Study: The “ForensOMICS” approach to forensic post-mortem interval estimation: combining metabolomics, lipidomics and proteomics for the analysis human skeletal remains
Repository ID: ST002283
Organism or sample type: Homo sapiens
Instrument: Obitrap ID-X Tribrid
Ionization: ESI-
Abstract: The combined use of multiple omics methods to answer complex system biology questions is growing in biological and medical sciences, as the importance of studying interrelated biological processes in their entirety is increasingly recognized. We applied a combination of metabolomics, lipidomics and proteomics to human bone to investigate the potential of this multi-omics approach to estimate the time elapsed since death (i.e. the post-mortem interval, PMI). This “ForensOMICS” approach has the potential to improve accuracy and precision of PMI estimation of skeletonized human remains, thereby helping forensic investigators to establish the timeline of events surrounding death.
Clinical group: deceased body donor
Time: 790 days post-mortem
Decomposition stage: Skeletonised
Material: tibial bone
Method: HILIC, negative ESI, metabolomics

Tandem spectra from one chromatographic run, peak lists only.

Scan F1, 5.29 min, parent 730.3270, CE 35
| mz | Abund |
| --- | --- |
| 704.1611 | 19 |
| 684.4363 | 100 |
| 594.3854 | 88 |
| 552.3387 | 87 |
| 462.2882 | 61 |
| 158.9756 | 17 |
| 115.9206 | 29 |
| 102.9504 | 18 |
| 100.9337 | 57 |

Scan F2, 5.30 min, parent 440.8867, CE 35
| mz | Abund |
| --- | --- |
| 380.9040 | 26 |
| 318.8835 | 27 |
| 304.9130 | 65 |
| 214.1118 | 27 |
| 211.9454 | 29 |
| 185.1007 | 26 |
| 174.9549 | 100 |
| 148.8591 | 25 |
| 118.0568 | 35 |
| 74.0709 | 29 |

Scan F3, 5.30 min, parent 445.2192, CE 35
| mz | Abund |
| --- | --- |
| 435.7632 | 7 |
| 240.9270 | 7 |
| 238.0279 | 6 |
| 222.0388 | 7 |
| 153.1873 | 6 |
| 112.9849 | 100 |
| 92.0088 | 7 |
| 68.9952 | 43 |

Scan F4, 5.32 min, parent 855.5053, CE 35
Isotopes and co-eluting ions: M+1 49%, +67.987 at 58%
| mz | Abund |
| --- | --- |
| 651.4039 | 35 |
| 646.1639 | 45 |
| 613.1849 | 43 |
| 571.6404 | 36 |
| 515.3741 | 36 |
| 481.8354 | 42 |
| 334.0616 | 38 |
| 161.1574 | 35 |
| 125.0315 | 36 |
| 112.9849 | 100 |

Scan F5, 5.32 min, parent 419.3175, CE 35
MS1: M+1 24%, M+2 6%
| mz | Abund |
| --- | --- |
| 368.2600 | 22 |
| 357.2818 | 64 |
| 351.8680 | 22 |
| 209.9584 | 23 |
| 148.9563 | 41 |
| 131.9319 | 21 |
| 125.0005 | 29 |
| 89.0238 | 100 |
| 76.8840 | 20 |

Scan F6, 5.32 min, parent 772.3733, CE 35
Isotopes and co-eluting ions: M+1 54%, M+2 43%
| mz | Abund |
| --- | --- |
| 765.5275 | 20 |
| 726.4780 | 47 |
| 626.3843 | 21 |
| 594.3806 | 100 |
| 462.2829 | 43 |
| 414.8666 | 18 |
| 271.7772 | 21 |
| 158.9745 | 75 |
| 115.9200 | 31 |
| 100.9329 | 45 |

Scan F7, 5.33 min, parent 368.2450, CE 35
| mz | Abund |
| --- | --- |
| 324.0913 | 100 |
| 296.0965 | 61 |
| 268.0651 | 19 |
| 224.0762 | 61 |
| 199.2151 | 12 |
| 199.0448 | 25 |
| 183.0495 | 14 |

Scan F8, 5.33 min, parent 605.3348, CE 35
| mz | Abund |
| --- | --- |
| 546.0034 | 17 |
| 166.8884 | 13 |
| 158.9744 | 97 |
| 131.9238 | 16 |
| 115.9201 | 46 |
| 112.9850 | 25 |
| 100.9329 | 100 |
| 99.0863 | 14 |
| 81.0132 | 13 |

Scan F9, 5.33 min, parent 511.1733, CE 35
| mz | Abund |
| --- | --- |
| 465.1695 | 83 |
| 414.7301 | 30 |
| 333.0719 | 100 |
| 315.0598 | 31 |
| 238.9303 | 51 |
| 156.0785 | 29 |
| 131.1178 | 28 |
| 112.9852 | 32 |
| 102.9561 | 77 |

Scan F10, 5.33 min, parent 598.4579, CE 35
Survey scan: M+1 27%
| mz | Abund |
| --- | --- |
| 598.4581 | 100 |
| 504.1164 | 9 |
| 451.9329 | 9 |
| 277.1672 | 8 |
| 221.9687 | 9 |
| 156.0279 | 9 |
| 91.9785 | 8 |
| 81.9837 | 7 |
| 78.9585 | 22 |

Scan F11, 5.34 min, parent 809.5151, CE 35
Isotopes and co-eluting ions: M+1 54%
| mz | Abund |
| --- | --- |
| 809.5161 | 100 |
| 768.4026 | 17 |
| 763.4247 | 21 |
| 613.7619 | 17 |
| 571.0355 | 19 |
| 402.6931 | 19 |
| 269.2466 | 18 |
| 179.8594 | 14 |
| 162.8884 | 14 |
| 125.0437 | 14 |

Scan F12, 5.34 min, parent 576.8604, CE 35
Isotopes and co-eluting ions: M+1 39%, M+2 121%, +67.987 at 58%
| mz | Abund |
| --- | --- |
| 493.1268 | 24 |
| 489.2788 | 28 |
| 318.2485 | 23 |
| 304.9124 | 88 |
| 253.1564 | 27 |
| 237.7579 | 22 |
| 174.9551 | 100 |
| 164.1301 | 22 |
| 92.8870 | 24 |
| 88.9882 | 20 |

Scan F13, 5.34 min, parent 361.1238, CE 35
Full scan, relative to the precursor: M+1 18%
| mz | Abund |
| --- | --- |
| 124.8538 | 9 |
| 98.8673 | 8 |
| 88.1031 | 8 |
| 61.9878 | 100 |

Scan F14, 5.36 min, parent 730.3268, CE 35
| mz | Abund |
| --- | --- |
| 694.9804 | 14 |
| 684.4366 | 100 |
| 594.3854 | 58 |
| 552.3381 | 63 |
| 462.2878 | 86 |
| 158.9757 | 44 |
| 115.9206 | 24 |
| 107.1258 | 13 |
| 100.9337 | 42 |
| 92.9557 | 13 |

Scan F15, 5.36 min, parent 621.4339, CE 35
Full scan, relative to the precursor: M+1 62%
| mz | Abund |
| --- | --- |
| 608.4081 | 93 |
| 429.4891 | 94 |
| 237.0688 | 81 |
| 207.1964 | 81 |
| 196.2453 | 100 |

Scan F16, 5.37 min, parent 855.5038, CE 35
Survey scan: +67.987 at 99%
| mz | Abund |
| --- | --- |
| 699.0961 | 57 |
| 587.2972 | 63 |
| 426.3423 | 63 |
| 163.0097 | 44 |
| 143.0567 | 41 |
| 139.8967 | 39 |
| 137.8717 | 44 |
| 137.0572 | 47 |
| 136.9470 | 49 |
| 112.9849 | 100 |

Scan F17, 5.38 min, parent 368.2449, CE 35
| mz | Abund |
| --- | --- |
| 324.0914 | 100 |
| 296.0964 | 47 |
| 268.0649 | 17 |
| 224.0760 | 61 |
| 199.0448 | 27 |
| 183.0493 | 16 |
| 156.9977 | 15 |
| 112.9990 | 17 |
| 107.0608 | 18 |
| 65.9091 | 17 |

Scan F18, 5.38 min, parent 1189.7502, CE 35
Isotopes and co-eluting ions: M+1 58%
| mz | Abund |
| --- | --- |
| 1189.7480 | 100 |
| 1016.0720 | 21 |
| 967.5908 | 65 |
| 913.5845 | 37 |
| 812.3439 | 23 |
| 741.6207 | 19 |
| 727.1035 | 25 |
| 391.2780 | 23 |
| 224.2574 | 20 |
| 221.1529 | 33 |

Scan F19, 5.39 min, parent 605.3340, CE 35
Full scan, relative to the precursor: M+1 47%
| mz | Abund |
| --- | --- |
| 565.1651 | 12 |
| 532.0636 | 12 |
| 499.5476 | 12 |
| 416.4633 | 13 |
| 314.7686 | 13 |
| 225.7619 | 12 |
| 158.9745 | 100 |
| 121.0243 | 11 |
| 115.9199 | 57 |
| 100.9330 | 95 |

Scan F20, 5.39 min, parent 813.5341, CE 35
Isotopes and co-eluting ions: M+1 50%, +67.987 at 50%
| mz | Abund |
| --- | --- |
| 713.3185 | 71 |
| 685.5267 | 71 |
| 607.6929 | 62 |
| 398.6653 | 61 |
| 373.1931 | 67 |
| 328.3614 | 59 |
| 312.0860 | 55 |
| 201.0967 | 56 |
| 125.0282 | 55 |
| 112.9848 | 100 |

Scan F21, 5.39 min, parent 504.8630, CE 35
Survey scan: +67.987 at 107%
| mz | Abund |
| --- | --- |
| 433.1485 | 51 |
| 407.2924 | 59 |
| 323.8290 | 55 |
| 273.7657 | 53 |
| 232.9137 | 55 |
| 224.0177 | 60 |
| 181.0132 | 55 |
| 174.9551 | 100 |
| 164.9262 | 76 |
| 145.1106 | 48 |

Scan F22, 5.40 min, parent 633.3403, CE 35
| mz | Abund |
| --- | --- |
| 538.0825 | 89 |
| 494.8561 | 81 |
| 479.8838 | 100 |
| 445.2904 | 85 |
| 327.9121 | 78 |
| 208.7798 | 93 |
| 157.9018 | 80 |
| 102.9282 | 100 |
| 92.9156 | 84 |
| 81.9642 | 74 |

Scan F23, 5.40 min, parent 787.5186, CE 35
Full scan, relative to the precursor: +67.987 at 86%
| mz | Abund |
| --- | --- |
| 487.7067 | 100 |
| 228.1855 | 78 |
| 196.0792 | 81 |
| 169.9311 | 76 |
| 167.8184 | 73 |
| 162.1929 | 68 |
| 157.9986 | 72 |
| 155.9085 | 75 |
| 137.0233 | 74 |
| 112.9846 | 82 |

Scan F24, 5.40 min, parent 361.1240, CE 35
| mz | Abund |
| --- | --- |
| 334.2787 | 13 |
| 194.0993 | 9 |
| 180.1702 | 8 |
| 61.9878 | 100 |

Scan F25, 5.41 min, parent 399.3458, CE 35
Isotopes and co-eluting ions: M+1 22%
| mz | Abund |
| --- | --- |
| 399.3464 | 100 |
| 365.9446 | 24 |
| 353.8794 | 19 |
| 199.8541 | 22 |
| 178.1643 | 23 |
| 125.0546 | 21 |
| 125.0488 | 21 |
| 83.0180 | 20 |

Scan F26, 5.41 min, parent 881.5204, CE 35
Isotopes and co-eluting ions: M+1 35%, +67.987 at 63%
| mz | Abund |
| --- | --- |
| 606.6066 | 91 |
| 327.2522 | 78 |
| 305.0469 | 82 |
| 300.0320 | 78 |
| 112.9848 | 100 |

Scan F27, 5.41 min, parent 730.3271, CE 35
| mz | Abund |
| --- | --- |
| 684.4359 | 68 |
| 594.3860 | 55 |
| 552.3387 | 70 |
| 536.2985 | 16 |
| 476.7721 | 16 |
| 462.2878 | 100 |
| 248.0659 | 18 |
| 158.9754 | 33 |
| 130.9676 | 16 |
| 100.9337 | 37 |

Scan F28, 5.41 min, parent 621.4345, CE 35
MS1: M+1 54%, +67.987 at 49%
| mz | Abund |
| --- | --- |
| 597.8701 | 68 |
| 535.3517 | 78 |
| 493.1571 | 76 |
| 452.3850 | 75 |
| 449.8646 | 67 |
| 128.0531 | 100 |

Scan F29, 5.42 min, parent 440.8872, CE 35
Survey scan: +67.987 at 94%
| mz | Abund |
| --- | --- |
| 322.0975 | 31 |
| 304.9125 | 80 |
| 266.1019 | 33 |
| 174.9552 | 100 |
| 146.9601 | 28 |
| 139.0959 | 28 |
| 128.8943 | 25 |
| 125.1369 | 27 |
| 106.1443 | 24 |
| 96.0700 | 24 |

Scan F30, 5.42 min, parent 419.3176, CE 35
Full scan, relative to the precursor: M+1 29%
| mz | Abund |
| --- | --- |
| 402.2546 | 21 |
| 375.2739 | 40 |
| 357.2806 | 45 |
| 277.9308 | 20 |
| 216.0552 | 26 |
| 148.9557 | 59 |
| 126.0320 | 21 |
| 91.1103 | 21 |
| 89.0238 | 100 |

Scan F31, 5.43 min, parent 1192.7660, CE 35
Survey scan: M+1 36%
| mz | Abund |
| --- | --- |
| 1037.1980 | 31 |
| 970.6063 | 85 |
| 916.5960 | 100 |
| 595.0423 | 33 |
| 588.5099 | 29 |
| 345.1839 | 37 |
| 265.2487 | 35 |
| 221.1537 | 44 |
| 213.7492 | 27 |
| 192.8828 | 28 |

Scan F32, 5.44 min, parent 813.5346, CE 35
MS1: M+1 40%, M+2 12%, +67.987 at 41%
| mz | Abund |
| --- | --- |
| 685.5256 | 54 |
| 376.4583 | 31 |
| 263.0112 | 32 |
| 160.9334 | 23 |
| 134.9482 | 22 |
| 124.9819 | 19 |
| 112.9886 | 18 |
| 112.9848 | 100 |
| 104.1337 | 18 |

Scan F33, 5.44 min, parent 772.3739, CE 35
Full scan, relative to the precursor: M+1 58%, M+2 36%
| mz | Abund |
| --- | --- |
| 726.4786 | 67 |
| 594.3800 | 100 |
| 588.0190 | 19 |
| 562.5215 | 20 |
| 462.2836 | 61 |
| 314.2461 | 20 |
| 299.2547 | 25 |
| 158.9744 | 91 |
| 115.9201 | 32 |
| 100.9329 | 63 |

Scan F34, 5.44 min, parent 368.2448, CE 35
| mz | Abund |
| --- | --- |
| 324.0917 | 100 |
| 296.0963 | 47 |
| 224.0761 | 56 |
| 199.0442 | 24 |
| 123.0566 | 18 |

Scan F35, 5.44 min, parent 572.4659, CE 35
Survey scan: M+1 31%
| mz | Abund |
| --- | --- |
| 572.4663 | 100 |
| 526.3362 | 28 |
| 480.2948 | 30 |
| 320.0195 | 14 |
| 268.7711 | 13 |
| 164.0707 | 49 |
| 130.8310 | 14 |

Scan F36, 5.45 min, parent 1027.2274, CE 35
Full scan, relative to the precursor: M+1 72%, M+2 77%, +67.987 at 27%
| mz | Abund |
| --- | --- |
| 762.2647 | 57 |
| 631.6993 | 60 |
| 397.0378 | 57 |
| 381.8391 | 58 |
| 313.8551 | 68 |
| 231.2505 | 54 |
| 223.0273 | 100 |
| 174.0455 | 49 |
| 149.0088 | 52 |
| 125.0469 | 46 |

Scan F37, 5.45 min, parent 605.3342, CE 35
| mz | Abund |
| --- | --- |
| 495.2479 | 12 |
| 490.2381 | 11 |
| 432.3022 | 13 |
| 408.0796 | 12 |
| 316.8863 | 11 |
| 222.0635 | 11 |
| 158.9747 | 79 |
| 115.9200 | 45 |
| 100.9330 | 100 |
| 89.9857 | 11 |

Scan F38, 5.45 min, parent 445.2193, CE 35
| mz | Abund |
| --- | --- |
| 431.8729 | 5 |
| 271.1374 | 5 |
| 217.1832 | 5 |
| 199.9050 | 5 |
| 125.0069 | 6 |
| 112.9849 | 100 |
| 104.9533 | 8 |
| 86.0542 | 6 |
| 75.0293 | 5 |
| 68.9952 | 35 |

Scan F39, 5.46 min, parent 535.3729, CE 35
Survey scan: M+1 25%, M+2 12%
| mz | Abund |
| --- | --- |
| 325.7256 | 28 |
| 276.0482 | 24 |
| 263.9005 | 24 |
| 158.9746 | 29 |
| 122.0127 | 28 |
| 100.9333 | 35 |
| 89.0239 | 100 |
| 75.0595 | 25 |

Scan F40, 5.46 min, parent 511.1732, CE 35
| mz | Abund |
| --- | --- |
| 465.1685 | 68 |
| 350.9628 | 24 |
| 333.0721 | 100 |
| 315.0603 | 31 |
| 102.9562 | 70 |

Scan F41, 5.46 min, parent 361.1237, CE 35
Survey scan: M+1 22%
| mz | Abund |
| --- | --- |
| 187.9266 | 9 |
| 138.1175 | 9 |
| 77.9088 | 7 |
| 61.9878 | 100 |

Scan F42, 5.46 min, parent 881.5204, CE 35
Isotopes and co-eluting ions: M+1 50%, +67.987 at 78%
| mz | Abund |
| --- | --- |
| 685.5226 | 96 |
| 274.1371 | 47 |
| 193.7674 | 48 |
| 192.2201 | 56 |
| 131.9674 | 49 |
| 112.9848 | 100 |
| 97.9760 | 31 |

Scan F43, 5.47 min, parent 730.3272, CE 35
| mz | Abund |
| --- | --- |
| 701.3701 | 17 |
| 684.4352 | 100 |
| 606.0180 | 17 |
| 594.3865 | 54 |
| 552.3390 | 82 |
| 462.2878 | 72 |
| 158.9756 | 62 |
| 116.9591 | 17 |
| 115.9207 | 20 |
| 100.9334 | 32 |

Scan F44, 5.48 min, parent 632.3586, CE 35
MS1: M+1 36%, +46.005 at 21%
| mz | Abund |
| --- | --- |
| 324.1388 | 17 |
| 269.7909 | 16 |
| 158.9745 | 100 |
| 115.9201 | 26 |
| 114.1291 | 18 |
| 100.9328 | 73 |

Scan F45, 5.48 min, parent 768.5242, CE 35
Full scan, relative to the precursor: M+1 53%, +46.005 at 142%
| mz | Abund |
| --- | --- |
| 722.5178 | 100 |
| 602.9383 | 15 |
| 500.0912 | 14 |
| 370.8817 | 18 |
| 331.2191 | 14 |
| 214.2691 | 12 |
| 204.0376 | 12 |
| 182.9605 | 12 |
| 115.0629 | 9 |
| 106.9277 | 9 |

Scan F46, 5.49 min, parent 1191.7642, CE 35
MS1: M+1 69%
| mz | Abund |
| --- | --- |
| 969.6003 | 62 |
| 915.5931 | 100 |
| 389.7895 | 22 |
| 389.2333 | 31 |
| 221.1533 | 46 |
| 216.7744 | 19 |
| 181.0458 | 18 |
| 148.8532 | 18 |
| 143.1042 | 18 |
| 135.8731 | 19 |

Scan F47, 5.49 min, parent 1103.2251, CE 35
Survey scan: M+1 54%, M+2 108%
| mz | Abund |
| --- | --- |
| 1028.4172 | 100 |
| 519.1201 | 83 |
| 387.8580 | 95 |
| 338.7044 | 75 |
| 236.7608 | 72 |
| 235.1879 | 64 |
| 223.0269 | 84 |
| 172.8114 | 62 |
| 146.0540 | 67 |
| 125.1118 | 55 |

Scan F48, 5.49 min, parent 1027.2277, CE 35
| mz | Abund |
| --- | --- |
| 1016.6160 | 56 |
| 646.1865 | 56 |
| 457.6511 | 75 |
| 245.8557 | 50 |
| 244.2773 | 46 |
| 223.0264 | 100 |
| 209.1491 | 50 |
| 165.0395 | 65 |
| 138.8658 | 52 |
| 125.0980 | 45 |

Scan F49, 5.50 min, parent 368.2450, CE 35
| mz | Abund |
| --- | --- |
| 359.3820 | 18 |
| 324.0916 | 100 |
| 299.2281 | 22 |
| 296.0963 | 66 |
| 268.0654 | 25 |
| 224.0760 | 93 |
| 204.2516 | 21 |
| 199.0449 | 27 |
| 121.0592 | 19 |
| 112.8559 | 20 |

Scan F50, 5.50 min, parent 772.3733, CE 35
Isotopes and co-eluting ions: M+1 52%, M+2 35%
| mz | Abund |
| --- | --- |
| 726.4774 | 70 |
| 600.0372 | 28 |
| 594.3802 | 100 |
| 462.2855 | 85 |
| 266.9950 | 26 |
| 241.2735 | 27 |
| 193.9748 | 22 |
| 158.9742 | 76 |
| 115.9201 | 27 |
| 100.9329 | 68 |

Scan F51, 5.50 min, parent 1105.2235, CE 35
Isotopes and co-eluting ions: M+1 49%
| mz | Abund |
| --- | --- |
| 863.8606 | 100 |
| 789.1960 | 95 |
| 714.9910 | 96 |
| 497.7513 | 98 |
| 496.9727 | 88 |
| 449.7120 | 98 |
| 382.3166 | 87 |
| 321.2813 | 98 |

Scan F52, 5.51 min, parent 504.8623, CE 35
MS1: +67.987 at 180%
| mz | Abund |
| --- | --- |
| 453.7888 | 40 |
| 404.4664 | 45 |
| 351.1676 | 38 |
| 284.2103 | 41 |
| 226.2782 | 41 |
| 174.9550 | 84 |
| 164.9263 | 100 |

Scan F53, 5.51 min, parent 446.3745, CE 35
| mz | Abund |
| --- | --- |
| 446.3746 | 100 |
| 242.9422 | 10 |
| 203.2577 | 8 |
| 174.9553 | 13 |
| 163.0756 | 19 |
| 115.9202 | 8 |
| 112.9849 | 39 |
| 91.0944 | 8 |
| 85.9572 | 8 |
| 68.9952 | 22 |

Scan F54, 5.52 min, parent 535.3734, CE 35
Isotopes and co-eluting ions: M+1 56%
| mz | Abund |
| --- | --- |
| 393.7669 | 33 |
| 315.2121 | 28 |
| 262.7943 | 31 |
| 89.0237 | 100 |
| 82.0566 | 28 |

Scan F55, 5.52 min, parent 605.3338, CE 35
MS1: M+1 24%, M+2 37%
| mz | Abund |
| --- | --- |
| 337.2569 | 10 |
| 265.0668 | 11 |
| 259.2372 | 12 |
| 249.0718 | 12 |
| 158.9745 | 59 |
| 147.9118 | 10 |
| 127.1710 | 10 |
| 115.9200 | 41 |
| 100.9329 | 100 |
| 80.0032 | 11 |

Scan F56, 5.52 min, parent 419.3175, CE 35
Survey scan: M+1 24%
| mz | Abund |
| --- | --- |
| 375.2737 | 40 |
| 357.2821 | 65 |
| 286.1656 | 37 |
| 284.9301 | 35 |
| 281.2394 | 33 |
| 236.1004 | 34 |
| 148.9557 | 48 |
| 123.0585 | 33 |
| 99.8680 | 37 |
| 89.0237 | 100 |

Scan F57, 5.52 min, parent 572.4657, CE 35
| mz | Abund |
| --- | --- |
| 572.4658 | 100 |
| 526.3358 | 31 |
| 480.2948 | 56 |
| 410.9649 | 30 |
| 250.9165 | 28 |
| 235.2744 | 33 |
| 223.8498 | 31 |
| 199.0732 | 29 |
| 164.0707 | 50 |
| 91.0170 | 28 |

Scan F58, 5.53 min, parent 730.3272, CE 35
| mz | Abund |
| --- | --- |
| 684.4371 | 100 |
| 594.3854 | 78 |
| 552.3384 | 96 |
| 462.2881 | 91 |
| 342.9339 | 16 |
| 252.1307 | 14 |
| 158.9757 | 61 |
| 115.9205 | 16 |
| 109.8706 | 16 |
| 100.9336 | 37 |

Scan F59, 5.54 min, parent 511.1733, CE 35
| mz | Abund |
| --- | --- |
| 467.2091 | 17 |
| 465.1687 | 49 |
| 374.8467 | 22 |
| 333.0718 | 100 |
| 306.9177 | 22 |
| 238.9302 | 27 |
| 238.8693 | 21 |
| 199.0941 | 21 |
| 164.9573 | 19 |
| 102.9562 | 50 |

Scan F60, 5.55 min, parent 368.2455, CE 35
| mz | Abund |
| --- | --- |
| 328.2309 | 28 |
| 324.0914 | 100 |
| 296.0972 | 71 |
| 255.2999 | 33 |
| 224.0759 | 86 |
| 199.0445 | 62 |
| 183.0493 | 33 |
| 179.0191 | 36 |
| 155.1836 | 33 |
| 126.0693 | 32 |

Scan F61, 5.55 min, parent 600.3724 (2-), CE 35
| mz | Abund |
| --- | --- |
| 604.6148 | 15 |
| 554.3684 | 29 |
| 396.8322 | 16 |
| 321.2932 | 16 |
| 285.8497 | 20 |
| 274.5928 | 14 |
| 261.0144 | 13 |
| 186.9182 | 14 |
| 173.4097 | 100 |
| 173.4001 | 48 |

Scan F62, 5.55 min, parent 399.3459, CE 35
| mz | Abund |
| --- | --- |
| 399.3464 | 100 |
| 279.2265 | 20 |
| 241.9701 | 17 |
| 236.1641 | 19 |
| 175.1407 | 16 |
| 116.9319 | 19 |

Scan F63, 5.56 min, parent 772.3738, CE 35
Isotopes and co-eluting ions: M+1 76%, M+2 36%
| mz | Abund |
| --- | --- |
| 726.4786 | 36 |
| 612.0455 | 20 |
| 594.3802 | 100 |
| 568.5208 | 20 |
| 462.2841 | 41 |
| 303.8809 | 18 |
| 287.1362 | 21 |
| 158.9744 | 54 |
| 115.9200 | 39 |
| 100.9329 | 43 |

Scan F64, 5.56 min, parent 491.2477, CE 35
| mz | Abund |
| --- | --- |
| 459.8484 | 7 |
| 445.3515 | 19 |
| 443.2046 | 7 |
| 331.2655 | 21 |
| 247.2151 | 7 |
| 179.0976 | 8 |
| 158.9746 | 91 |
| 115.9200 | 45 |
| 100.9329 | 100 |
| 84.9955 | 8 |

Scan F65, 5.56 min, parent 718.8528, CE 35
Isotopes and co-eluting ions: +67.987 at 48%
| mz | Abund |
| --- | --- |
| 672.3613 | 73 |
| 443.2708 | 39 |
| 378.8594 | 49 |
| 371.7707 | 38 |
| 342.3005 | 40 |
| 309.2778 | 41 |
| 300.0060 | 42 |
| 276.8885 | 39 |
| 174.9563 | 100 |
| 112.9140 | 43 |

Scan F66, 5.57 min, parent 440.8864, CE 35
| mz | Abund |
| --- | --- |
| 399.8642 | 28 |
| 390.8152 | 30 |
| 382.8566 | 26 |
| 304.9128 | 97 |
| 229.8073 | 28 |
| 191.9285 | 31 |
| 174.9554 | 100 |
| 146.9603 | 36 |
| 135.8789 | 28 |

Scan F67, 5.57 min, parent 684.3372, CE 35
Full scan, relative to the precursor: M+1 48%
| mz | Abund |
| --- | --- |
| 638.4155 | 54 |
| 506.3208 | 97 |
| 468.9219 | 40 |
| 452.1582 | 43 |
| 220.9572 | 41 |
| 196.8042 | 47 |
| 112.9847 | 100 |
| 96.1161 | 44 |
| 83.0744 | 42 |
| 82.9977 | 37 |

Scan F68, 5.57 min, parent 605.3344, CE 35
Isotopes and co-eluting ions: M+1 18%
| mz | Abund |
| --- | --- |
| 457.0960 | 11 |
| 440.0840 | 11 |
| 308.1745 | 10 |
| 158.9747 | 100 |
| 120.9678 | 11 |
| 115.9201 | 56 |
| 100.9330 | 85 |
| 98.0937 | 13 |
| 95.1038 | 11 |

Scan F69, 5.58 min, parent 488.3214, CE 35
| mz | Abund |
| --- | --- |
| 210.5118 | 18 |
| 173.4117 | 31 |
| 173.4024 | 100 |
| 147.3358 | 29 |
| 147.3269 | 30 |
| 147.3178 | 64 |
| 147.3077 | 66 |
| 147.2986 | 31 |
| 147.2892 | 25 |
| 147.2794 | 19 |

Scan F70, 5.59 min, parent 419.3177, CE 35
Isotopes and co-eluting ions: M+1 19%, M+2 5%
| mz | Abund |
| --- | --- |
| 357.2819 | 67 |
| 284.9304 | 35 |
| 258.8697 | 39 |
| 257.2915 | 35 |
| 148.9561 | 85 |
| 124.9402 | 31 |
| 124.9342 | 30 |
| 98.0429 | 28 |
| 89.0238 | 100 |
| 66.0327 | 30 |

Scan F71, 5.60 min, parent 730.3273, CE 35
| mz | Abund |
| --- | --- |
| 684.4360 | 100 |
| 594.3861 | 51 |
| 552.3385 | 67 |
| 529.2874 | 21 |
| 462.2876 | 66 |
| 183.0503 | 20 |
| 158.9755 | 50 |
| 155.8732 | 19 |
| 115.9208 | 34 |
| 100.9337 | 70 |

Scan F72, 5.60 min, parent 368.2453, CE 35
| mz | Abund |
| --- | --- |
| 324.0916 | 100 |
| 323.3145 | 21 |
| 296.0967 | 38 |
| 224.0762 | 58 |
| 199.0447 | 32 |
| 194.9970 | 20 |
| 192.9057 | 22 |
| 183.0493 | 24 |
| 147.0751 | 16 |
| 66.8900 | 16 |

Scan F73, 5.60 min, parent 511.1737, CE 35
| mz | Abund |
| --- | --- |
| 507.2756 | 35 |
| 465.1671 | 90 |
| 333.0711 | 79 |
| 315.0617 | 33 |
| 289.8275 | 33 |
| 238.9304 | 35 |
| 238.8698 | 32 |
| 102.9562 | 100 |
| 94.8686 | 28 |
| 72.0179 | 30 |

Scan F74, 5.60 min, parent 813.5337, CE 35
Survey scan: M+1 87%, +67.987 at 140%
| mz | Abund |
| --- | --- |
| 301.2102 | 96 |
| 223.2385 | 91 |
| 212.9081 | 87 |
| 195.0660 | 100 |
| 179.0640 | 85 |
| 112.9846 | 67 |
| 105.9456 | 61 |
| 95.0057 | 55 |

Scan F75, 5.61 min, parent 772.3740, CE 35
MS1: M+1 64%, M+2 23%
| mz | Abund |
| --- | --- |
| 726.4795 | 67 |
| 645.2860 | 28 |
| 594.3813 | 100 |
| 462.2847 | 89 |
| 425.1837 | 24 |
| 347.8588 | 21 |
| 196.2180 | 24 |
| 158.9745 | 55 |
| 115.9200 | 39 |
| 100.9329 | 47 |

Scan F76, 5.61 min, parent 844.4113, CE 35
| mz | Abund |
| --- | --- |
| 554.9572 | 75 |
| 457.6850 | 63 |
| 404.6683 | 68 |
| 296.0699 | 67 |
| 243.1993 | 66 |
| 176.0275 | 68 |
| 158.9744 | 100 |
| 155.8016 | 52 |
| 115.9198 | 58 |
| 100.9329 | 61 |

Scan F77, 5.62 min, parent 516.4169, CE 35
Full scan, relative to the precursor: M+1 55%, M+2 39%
| mz | Abund |
| --- | --- |
| 361.2730 | 94 |
| 244.8861 | 100 |
| 236.8664 | 87 |
| 126.0673 | 95 |
| 125.1013 | 95 |

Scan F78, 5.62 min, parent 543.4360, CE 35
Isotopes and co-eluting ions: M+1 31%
| mz | Abund |
| --- | --- |
| 477.2776 | 81 |
| 387.2611 | 76 |
| 343.2685 | 86 |
| 211.0643 | 100 |
| 102.9073 | 85 |

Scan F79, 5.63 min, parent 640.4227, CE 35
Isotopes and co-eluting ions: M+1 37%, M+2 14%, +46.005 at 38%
| mz | Abund |
| --- | --- |
| 554.1747 | 29 |
| 187.1159 | 24 |
| 158.9746 | 100 |
| 115.9199 | 40 |
| 100.9330 | 83 |

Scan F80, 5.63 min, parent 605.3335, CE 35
| mz | Abund |
| --- | --- |
| 203.8791 | 14 |
| 158.9746 | 100 |
| 143.0735 | 11 |
| 115.9200 | 58 |
| 112.9852 | 14 |
| 100.9330 | 100 |
| 94.1062 | 11 |
| 84.8911 | 14 |
| 79.8881 | 11 |

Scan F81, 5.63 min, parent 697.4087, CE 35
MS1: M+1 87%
| mz | Abund |
| --- | --- |
| 377.9189 | 90 |
| 367.2530 | 78 |
| 340.7166 | 100 |
| 332.1737 | 97 |
| 166.8015 | 98 |
| 165.9174 | 89 |
| 104.8684 | 84 |
| 103.0300 | 93 |

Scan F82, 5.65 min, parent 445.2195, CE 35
| mz | Abund |
| --- | --- |
| 333.9901 | 6 |
| 248.9119 | 6 |
| 240.9278 | 9 |
| 205.0191 | 6 |
| 186.9099 | 5 |
| 116.0475 | 4 |
| 112.9849 | 100 |
| 104.9532 | 13 |
| 68.9952 | 30 |

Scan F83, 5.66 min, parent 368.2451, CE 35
| mz | Abund |
| --- | --- |
| 324.0915 | 100 |
| 316.9628 | 22 |
| 296.0965 | 47 |
| 224.0760 | 76 |
| 214.2017 | 20 |
| 188.0624 | 23 |
| 93.8904 | 18 |

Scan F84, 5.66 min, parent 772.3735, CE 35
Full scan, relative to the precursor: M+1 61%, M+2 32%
| mz | Abund |
| --- | --- |
| 766.8990 | 29 |
| 726.4775 | 83 |
| 641.8348 | 27 |
| 594.3821 | 100 |
| 462.2838 | 68 |
| 181.0294 | 27 |
| 176.2152 | 27 |
| 158.9745 | 65 |
| 115.9196 | 29 |
| 100.9329 | 41 |

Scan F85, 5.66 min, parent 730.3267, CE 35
| mz | Abund |
| --- | --- |
| 684.4364 | 100 |
| 627.7856 | 14 |
| 594.3860 | 38 |
| 552.3382 | 49 |
| 462.2886 | 66 |
| 375.2394 | 15 |
| 303.1047 | 12 |
| 158.9753 | 30 |
| 100.9336 | 43 |
| 96.8538 | 12 |

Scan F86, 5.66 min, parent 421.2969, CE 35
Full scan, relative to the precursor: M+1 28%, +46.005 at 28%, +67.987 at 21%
| mz | Abund |
| --- | --- |
| 357.2811 | 70 |
| 240.1951 | 27 |
| 204.9080 | 30 |
| 148.9557 | 80 |
| 146.9327 | 29 |
| 116.1124 | 30 |
| 89.0239 | 100 |

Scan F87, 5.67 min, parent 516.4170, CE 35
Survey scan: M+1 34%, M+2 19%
| mz | Abund |
| --- | --- |
| 211.2335 | 76 |
| 174.9554 | 95 |
| 153.0630 | 100 |
| 148.0890 | 79 |
| 113.8573 | 72 |

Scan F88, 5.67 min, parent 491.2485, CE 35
| mz | Abund |
| --- | --- |
| 451.4970 | 12 |
| 445.3519 | 48 |
| 339.6970 | 12 |
| 331.2658 | 40 |
| 298.7639 | 13 |
| 252.1027 | 11 |
| 158.9745 | 95 |
| 115.9200 | 53 |
| 112.9094 | 11 |
| 100.9329 | 100 |

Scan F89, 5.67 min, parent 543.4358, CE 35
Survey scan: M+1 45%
| mz | Abund |
| --- | --- |
| 532.3715 | 100 |
| 309.9343 | 92 |
| 200.9774 | 95 |
| 164.2056 | 88 |

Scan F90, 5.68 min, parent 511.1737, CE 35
| mz | Abund |
| --- | --- |
| 465.1682 | 73 |
| 404.4419 | 23 |
| 374.8428 | 34 |
| 333.0719 | 100 |
| 315.0610 | 49 |
| 238.9303 | 35 |
| 238.8690 | 22 |
| 184.8789 | 23 |
| 102.9561 | 57 |
| 99.0353 | 23 |

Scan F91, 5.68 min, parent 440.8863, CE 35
| mz | Abund |
| --- | --- |
| 304.9126 | 88 |
| 239.9920 | 26 |
| 174.9554 | 100 |
| 167.8671 | 28 |
| 146.9605 | 55 |

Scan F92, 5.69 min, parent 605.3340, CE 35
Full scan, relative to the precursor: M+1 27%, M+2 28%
| mz | Abund |
| --- | --- |
| 248.9590 | 16 |
| 183.0658 | 13 |
| 158.9745 | 84 |
| 115.9200 | 54 |
| 112.9068 | 15 |
| 100.9330 | 100 |
| 88.0719 | 14 |
| 85.1021 | 12 |

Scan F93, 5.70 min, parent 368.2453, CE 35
| mz | Abund |
| --- | --- |
| 324.0913 | 100 |
| 296.0962 | 31 |
| 268.0656 | 36 |
| 264.8518 | 19 |
| 236.0381 | 17 |
| 224.0758 | 56 |
| 199.0440 | 25 |
| 188.1081 | 17 |
| 183.0495 | 16 |
| 167.8638 | 18 |

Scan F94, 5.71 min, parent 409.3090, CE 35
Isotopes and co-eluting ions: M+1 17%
| mz | Abund |
| --- | --- |
| 409.3094 | 100 |
| 242.9653 | 3 |
| 199.1412 | 4 |
| 138.9132 | 3 |
| 113.9577 | 3 |
| 94.8607 | 3 |
| 75.9986 | 4 |
| 66.9111 | 3 |

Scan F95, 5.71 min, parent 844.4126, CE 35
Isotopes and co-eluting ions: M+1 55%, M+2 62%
| mz | Abund |
| --- | --- |
| 556.3587 | 100 |
| 432.2486 | 76 |
| 244.8606 | 78 |
| 231.9313 | 83 |
| 206.0239 | 70 |
| 181.0588 | 83 |
| 178.0445 | 71 |
| 171.1188 | 79 |
| 158.9748 | 97 |
| 137.9023 | 70 |

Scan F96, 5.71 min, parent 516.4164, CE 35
| mz | Abund |
| --- | --- |
| 376.0778 | 88 |
| 309.9557 | 100 |
| 291.2778 | 87 |
| 231.2116 | 94 |
| 174.9550 | 94 |
| 169.0211 | 83 |
| 157.8038 | 74 |
| 116.9570 | 91 |

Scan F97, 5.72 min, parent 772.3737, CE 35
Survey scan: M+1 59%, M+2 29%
| mz | Abund |
| --- | --- |
| 765.5973 | 18 |
| 726.4759 | 47 |
| 712.5435 | 20 |
| 594.3821 | 100 |
| 476.3312 | 18 |
| 462.2839 | 46 |
| 215.1184 | 20 |
| 158.9746 | 54 |
| 115.9200 | 38 |
| 100.9328 | 62 |

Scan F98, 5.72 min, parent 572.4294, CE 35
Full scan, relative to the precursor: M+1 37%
| mz | Abund |
| --- | --- |
| 528.2769 | 46 |
| 412.9118 | 43 |
| 338.1828 | 40 |
| 235.1604 | 84 |
| 234.1562 | 100 |
| 233.1528 | 80 |
| 225.9062 | 39 |

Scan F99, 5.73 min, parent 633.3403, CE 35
| mz | Abund |
| --- | --- |
| 630.5399 | 78 |
| 621.0110 | 80 |
| 307.1082 | 91 |
| 266.1146 | 82 |
| 181.0783 | 84 |
| 176.9133 | 100 |
| 174.9741 | 81 |
| 141.9053 | 83 |
| 102.8908 | 79 |
| 98.0210 | 78 |

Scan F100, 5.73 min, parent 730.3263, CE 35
| mz | Abund |
| --- | --- |
| 684.4364 | 100 |
| 607.7186 | 12 |
| 594.3846 | 52 |
| 552.3390 | 83 |
| 496.3466 | 13 |
| 462.2875 | 63 |
| 309.9889 | 13 |
| 170.0744 | 13 |
| 158.9753 | 22 |
| 100.9333 | 24 |

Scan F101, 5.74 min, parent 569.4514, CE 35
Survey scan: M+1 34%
| mz | Abund |
| --- | --- |
| 523.3298 | 49 |
| 391.2326 | 100 |
| 378.0467 | 9 |
| 240.9427 | 9 |
| 235.9823 | 9 |
| 229.1231 | 8 |
| 108.0430 | 9 |

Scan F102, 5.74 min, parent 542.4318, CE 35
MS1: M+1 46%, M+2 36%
| mz | Abund |
| --- | --- |
| 316.2741 | 100 |
| 229.0986 | 80 |
| 189.0843 | 84 |
| 158.0219 | 86 |

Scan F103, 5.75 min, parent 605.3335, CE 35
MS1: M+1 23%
| mz | Abund |
| --- | --- |
| 410.7601 | 11 |
| 373.2316 | 11 |
| 296.2549 | 11 |
| 208.2577 | 15 |
| 191.2038 | 12 |
| 164.0670 | 11 |
| 158.9746 | 60 |
| 115.9201 | 37 |
| 112.9851 | 13 |
| 100.9330 | 100 |

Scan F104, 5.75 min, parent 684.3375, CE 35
| mz | Abund |
| --- | --- |
| 638.4175 | 87 |
| 506.3206 | 100 |
| 322.3934 | 31 |
| 298.0581 | 28 |
| 258.9285 | 26 |
| 201.8015 | 31 |
| 114.0525 | 30 |
| 112.9849 | 77 |

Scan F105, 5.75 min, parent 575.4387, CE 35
| mz | Abund |
| --- | --- |
| 575.4394 | 100 |
| 469.2780 | 5 |
| 336.8418 | 4 |
| 235.1616 | 5 |
| 232.7615 | 4 |
| 94.8952 | 4 |

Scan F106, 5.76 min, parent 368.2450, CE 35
| mz | Abund |
| --- | --- |
| 324.0917 | 100 |
| 296.0981 | 45 |
| 261.9316 | 21 |
| 224.0759 | 57 |
| 122.0705 | 19 |
| 75.9379 | 18 |

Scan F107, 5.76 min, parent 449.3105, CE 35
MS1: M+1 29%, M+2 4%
| mz | Abund |
| --- | --- |
| 240.0092 | 67 |
| 215.1639 | 77 |
| 189.2283 | 68 |
| 178.8969 | 100 |

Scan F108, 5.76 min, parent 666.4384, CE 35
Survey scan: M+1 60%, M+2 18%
| mz | Abund |
| --- | --- |
| 524.9188 | 20 |
| 283.3047 | 17 |
| 202.0866 | 17 |
| 174.9876 | 17 |
| 158.9746 | 100 |
| 123.9836 | 15 |
| 121.0845 | 17 |
| 115.9200 | 58 |
| 100.9330 | 75 |

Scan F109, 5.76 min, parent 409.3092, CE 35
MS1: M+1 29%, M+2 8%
| mz | Abund |
| --- | --- |
| 409.3091 | 100 |
| 229.1130 | 2 |
| 220.7892 | 2 |
| 155.1458 | 2 |
| 109.1378 | 2 |

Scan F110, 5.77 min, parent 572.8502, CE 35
| mz | Abund |
| --- | --- |
| 525.4290 | 7 |
| 267.2680 | 9 |
| 233.1534 | 100 |
| 220.1459 | 11 |

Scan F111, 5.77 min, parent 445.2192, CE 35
| mz | Abund |
| --- | --- |
| 433.0947 | 5 |
| 340.0723 | 5 |
| 231.2854 | 5 |
| 177.8393 | 5 |
| 133.8512 | 5 |
| 127.1517 | 5 |
| 112.9849 | 100 |
| 68.9952 | 31 |

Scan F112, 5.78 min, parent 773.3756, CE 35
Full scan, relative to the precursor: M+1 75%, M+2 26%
| mz | Abund |
| --- | --- |
| 727.4783 | 93 |
| 644.2329 | 48 |
| 595.3841 | 100 |
| 592.1848 | 50 |
| 502.0201 | 50 |
| 271.0118 | 49 |
| 247.0830 | 44 |
| 163.0810 | 41 |
| 158.9744 | 80 |
| 100.9330 | 70 |

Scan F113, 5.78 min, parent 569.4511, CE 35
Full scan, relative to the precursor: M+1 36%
| mz | Abund |
| --- | --- |
| 541.5508 | 9 |
| 523.3292 | 52 |
| 463.2665 | 9 |
| 445.3381 | 12 |
| 391.2325 | 100 |
| 307.9223 | 8 |
| 270.0388 | 8 |
| 125.1076 | 10 |
| 125.1023 | 13 |
| 73.8745 | 11 |

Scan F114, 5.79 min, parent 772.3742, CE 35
| mz | Abund |
| --- | --- |
| 726.4776 | 61 |
| 702.6918 | 24 |
| 621.7433 | 20 |
| 594.3807 | 100 |
| 565.6094 | 22 |
| 462.2850 | 48 |
| 375.2388 | 23 |
| 158.9744 | 72 |
| 115.9199 | 24 |
| 100.9330 | 30 |

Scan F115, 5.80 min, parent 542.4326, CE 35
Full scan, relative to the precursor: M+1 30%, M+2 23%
| mz | Abund |
| --- | --- |
| 461.0533 | 95 |
| 277.1548 | 100 |
| 248.1405 | 85 |
| 198.1553 | 96 |

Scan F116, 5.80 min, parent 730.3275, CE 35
| mz | Abund |
| --- | --- |
| 719.7764 | 18 |
| 684.4351 | 100 |
| 594.3865 | 39 |
| 552.3383 | 80 |
| 462.2882 | 68 |
| 399.0578 | 14 |
| 241.1316 | 16 |
| 158.9753 | 29 |
| 115.9204 | 21 |
| 100.9333 | 25 |

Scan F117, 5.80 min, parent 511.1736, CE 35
| mz | Abund |
| --- | --- |
| 465.1674 | 69 |
| 391.7461 | 24 |
| 333.0713 | 100 |
| 315.0609 | 27 |
| 306.9177 | 30 |
| 278.7840 | 24 |
| 238.9314 | 23 |
| 161.0789 | 25 |
| 102.9563 | 67 |
| 99.0758 | 23 |

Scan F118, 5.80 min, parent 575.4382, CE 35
| mz | Abund |
| --- | --- |
| 575.4393 | 100 |
| 234.1567 | 7 |
| 193.4003 | 4 |
| 173.4066 | 40 |
| 141.5455 | 5 |
| 135.5604 | 5 |
| 89.5342 | 5 |
